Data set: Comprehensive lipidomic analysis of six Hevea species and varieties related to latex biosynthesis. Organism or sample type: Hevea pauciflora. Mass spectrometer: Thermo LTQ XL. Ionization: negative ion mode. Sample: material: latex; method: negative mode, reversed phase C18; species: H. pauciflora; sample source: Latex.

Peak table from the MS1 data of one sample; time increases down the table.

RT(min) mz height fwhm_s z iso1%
0.16 880.4 2.4e3 12 - -
0.27 250.2 2.6e3 5 - -
0.28 233.2 6.2e3 13 - -
0.32 1129.3 7.7e3 366 - -
0.32 1190.6 2.3e3 10 - -
0.46 425.1 1.9e3 6 - -
0.47 1262.7 2.6e3 42 - -
0.47 250.1 1.6e3 8 - -
0.49 544.0 2.8e3 16 - -
0.56 250.2 2.3e3 14 - -
0.68 543.1 6.2e3 15 - -
0.72 210.9 4.0e3 8 - -
0.72 250.1 2.4e3 9 - -
0.74 543.1 7.7e3 32 - -
0.86 641.1 1.1e4 201 - -
0.91 425.1 2.9e3 16 - -
0.94 250.1 2.2e3 11 - -
1.00 214.9 1.9e3 8 - -
1.04 642.1 3.6e3 18 - -
1.22 501.1 1.7e4 10 1 31
1.22 425.1 3.4e3 8 - -
1.30 250.1 3.5e3 33 - -
1.36 544.0 2.0e3 13 - -
1.48 1122.3 3.2e3 91 - -
1.48 1262.7 2.9e3 12 - -
1.48 215.0 2.7e3 16 - -
1.50 233.2 6.7e3 53 - -
1.51 502.1 3.2e3 44 - -
1.51 1146.0 2.7e3 22 - -
1.52 425.1 3.4e3 25 - -
1.52 210.9 3.2e3 27 - -
1.59 249.1 1.4e4 40 - -
1.71 214.9 2.0e3 14 - -
1.78 543.1 7.1e3 33 - -
1.87 233.1 5.8e3 8 - -
1.88 425.1 2.2e3 6 - -
1.95 1262.7 2.4e3 22 - -
1.97 250.1 2.3e3 10 - -
2.01 210.9 3.1e3 25 - -
2.04 214.9 2.2e3 8 - -
2.05 544.0 1.9e3 10 - -
2.07 880.4 2.5e3 21 - -
2.14 425.2 2.1e3 6 - -
2.19 387.1 2.7e3 6 - -
2.34 250.2 2.3e3 23 - -
2.34 219.9 2.1e3 7 - -
2.38 501.1 1.2e4 21 - -
2.38 425.1 8.3e3 10 1 31
2.41 502.1 4.5e3 19 - -
2.42 233.2 5.0e3 9 - -
2.46 1262.7 2.4e3 34 - -
2.53 544.1 2.5e3 17 - -
2.56 250.2 3.2e3 10 - -
2.56 1146.0 2.4e3 13 - -
2.76 249.1 1.4e4 66 - -
2.81 519.1 2.9e3 6 - -
2.83 529.2 4.7e3 13 - -
2.87 543.1 8.2e3 185 - -
2.87 642.1 4.2e3 129 - -
3.02 210.9 2.8e3 18 - -
3.02 544.1 2.7e3 18 - -
3.02 250.1 2.5e3 34 - -
3.05 1122.3 2.9e3 79 - -
3.16 1262.7 2.5e3 14 - -
3.17 201.0 1.3e3 7 - -
3.28 1146.0 2.3e3 16 - -
3.29 1122.3 2.5e3 9 - -
3.33 250.2 2.5e3 6 - -
3.40 425.1 2.6e3 10 - -
3.40 216.6 1.3e3 12 - -
3.41 1262.7 2.2e3 15 - -
3.41 250.2 1.8e3 13 - -
3.51 1146.0 2.3e3 9 - -
3.52 235.9 1.2e3 6 - -
3.56 210.9 3.2e3 20 - -
3.57 544.1 1.7e3 7 - -
3.58 529.2 2.3e3 17 - -
3.64 250.1 3.2e3 11 - -
3.82 250.1 2.6e3 7 - -
3.87 249.1 1.5e4 54 - -
3.87 502.1 2.7e3 10 - -
3.96 1163.1 2.1e3 9 - -
4.00 211.0 2.6e3 8 - -
4.02 250.2 2.6e3 8 - -
4.05 214.9 1.5e3 5 - -
4.07 1122.3 2.7e3 46 - -
4.27 641.1 1.2e4 133 - -
4.39 1146.0 2.5e3 30 - -
4.46 1163.1 1.8e3 7 - -
4.49 1122.3 2.9e3 54 - -
4.56 249.1 1.4e4 66 - -
4.58 233.2 6.4e3 33 - -
4.72 425.1 2.7e3 68 - -
4.78 880.4 2.3e3 24 - -
4.93 502.1 3.7e3 67 - -
4.98 544.1 1.8e3 6 - -
4.99 425.1 3.8e3 19 - -
5.03 501.1 8.3e3 34 - -
5.11 210.9 3.6e3 70 - -
5.15 501.1 7.6e3 15 - -
